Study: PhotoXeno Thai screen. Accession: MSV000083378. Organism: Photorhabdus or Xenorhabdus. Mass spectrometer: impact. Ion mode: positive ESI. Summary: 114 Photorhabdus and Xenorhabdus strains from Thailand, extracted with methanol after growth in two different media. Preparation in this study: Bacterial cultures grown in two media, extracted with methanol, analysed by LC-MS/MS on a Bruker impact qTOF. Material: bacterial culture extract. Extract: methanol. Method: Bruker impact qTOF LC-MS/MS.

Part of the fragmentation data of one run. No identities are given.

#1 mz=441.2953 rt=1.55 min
MZ Abund
441.297 740
439.177 51
422.177 36
361.147 49
329.102 22
320.128 38
319.127 181
319.062 28
315.157 53
311.084 38
311.011 24
310.087 36
309.085 272
305.141 21
291.070 34
277.113 31
267.125 30
243.020 25
226.951 56
219.023 25
218.076 33
204.061 42
192.986 21
189.017 25
183.080 22
179.135 21
176.037 46
175.034 999
171.006 25
165.065 42
162.050 48
158.961 47
146.017 20
139.056 23
129.111 22
120.080 30

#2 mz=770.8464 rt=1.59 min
MZ Abund
699.161 41
641.126 73
633.170 36
632.172 35
631.158 144
621.066 55
614.176 37
611.139 38
598.088 31
575.023 33
564.132 35
547.109 77
534.164 62
490.152 34
489.145 31
487.088 48
480.125 154
479.122 458
475.142 30
470.027 54
469.014 53
461.138 43
460.098 31
424.106 31
396.068 50
395.065 161
389.087 31
356.101 31
328.084 105
327.080 189
321.070 30
317.995 52
309.085 74
204.061 38
176.039 51
175.034 999

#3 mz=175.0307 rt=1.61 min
MZ Abund
171.095 222
160.068 49
159.055 62
158.111 78
158.085 45
157.076 117
156.078 55
155.060 78
150.082 51
148.109 49
144.082 49
140.054 64
134.093 47
133.076 51
130.097 76
130.064 371
129.068 62
128.059 74
124.098 295
123.090 931
121.076 43
119.069 78
117.074 80
116.986 41
115.052 119
113.980 49
111.086 80
110.083 999
109.075 209
108.067 76
106.989 43
106.066 41
105.042 45
101.001 460
97.074 62
95.059 416

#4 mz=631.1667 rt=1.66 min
MZ Abund
480.126 32
479.124 135
328.083 21
327.079 113
176.037 67
175.034 999

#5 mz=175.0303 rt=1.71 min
MZ Abund
172.100 113
171.094 275
159.055 89
158.097 73
158.082 132
156.069 151
151.084 73
148.115 108
147.091 113
143.059 73
139.046 78
131.069 146
130.064 894
129.065 122
129.043 62
128.060 402
127.052 151
124.093 140
123.091 607
120.059 73
119.062 62
118.064 173
117.069 383
117.057 251
116.057 65
115.052 273
111.984 283
111.086 338
110.083 999
109.075 302
104.049 84
103.984 81
103.053 122
101.002 583
99.042 59
95.057 340

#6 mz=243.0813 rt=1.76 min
MZ Abund
211.105 123
204.065 92
201.102 105
196.077 109
195.075 238
177.066 86
167.081 88
165.104 113
158.058 255
157.043 257
153.097 109
153.066 105
151.020 98
146.060 178
141.957 88
141.012 84
137.071 127
137.044 82
135.089 194
135.051 102
130.086 165
130.064 477
123.090 84
123.053 100
120.079 228
119.047 94
113.963 88
113.067 79
112.039 79
110.057 98
106.073 96
105.068 623
103.053 211
100.111 999
98.058 259
97.967 113

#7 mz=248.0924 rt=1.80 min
MZ Abund
220.074 202
215.117 186
206.030 388
201.101 297
175.034 698
172.112 186
167.082 235
161.069 285
158.060 603
158.027 599
154.049 186
151.086 310
149.072 310
139.086 301
131.044 219
130.085 343
130.064 252
126.000 371
123.091 797
122.060 248
121.075 289
120.079 384
120.043 310
118.065 190
116.069 524
115.052 516
112.021 528
106.065 549
105.069 425
103.053 260
100.109 310
100.021 268
99.062 206
98.060 999
96.043 260
95.059 305

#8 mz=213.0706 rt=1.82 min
MZ Abund
211.144 60
194.138 31
193.133 154
165.140 35
152.125 140
151.122 999
150.091 41
137.101 58
136.099 456
135.091 61
133.064 69
132.081 43
129.069 21
123.090 70
122.083 65
121.075 99
120.081 21
109.075 30
105.067 33
98.059 33
95.059 38

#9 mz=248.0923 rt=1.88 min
MZ Abund
215.119 134
215.100 110
205.131 262
184.101 115
179.080 110
175.034 207
159.093 159
158.058 149
158.025 121
154.072 191
149.070 371
140.106 215
139.086 141
135.091 185
134.955 142
130.082 157
128.106 120
126.091 128
124.075 134
123.091 999
123.009 107
122.060 121
120.079 236
119.011 112
116.070 191
112.020 201
111.042 175
108.066 455
106.063 599
105.068 199
103.053 134
101.059 104
101.002 115
100.018 110
98.057 389
96.043 186

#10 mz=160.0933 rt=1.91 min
MZ Abund
160.096 208
158.111 59
158.083 195
157.970 67
155.060 85
149.089 51
148.061 49
145.068 108
145.047 100
144.068 999
143.072 51
142.064 167
141.056 324
141.037 59
137.070 62
134.059 64
130.063 300
129.065 110
128.060 77
121.076 95
118.085 139
117.057 583
116.048 316
115.054 393
114.090 98
114.043 56
106.995 59
106.062 46
105.043 51
104.050 49
102.015 51
100.035 80
99.945 64
98.987 46
98.058 46
96.005 49

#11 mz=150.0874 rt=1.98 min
MZ Abund
142.063 34
136.099 106
136.038 33
134.080 28
134.049 40
133.063 26
133.050 36
132.068 30
131.050 195
129.063 33
128.048 44
125.106 40
125.078 36
124.097 65
123.090 196
122.083 58
122.061 40
121.074 107
120.081 25
118.051 45
110.044 36
109.060 46
108.080 25
108.044 25
107.945 34
107.076 25
107.061 46
105.070 33
105.046 58
104.056 99
103.053 999
102.046 89
98.975 26
97.074 25
95.057 52
95.048 44

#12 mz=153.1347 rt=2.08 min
MZ Abund
153.137 207
124.098 343
123.091 999
121.074 50
109.075 32
107.058 24
104.056 33
103.052 70
97.074 144
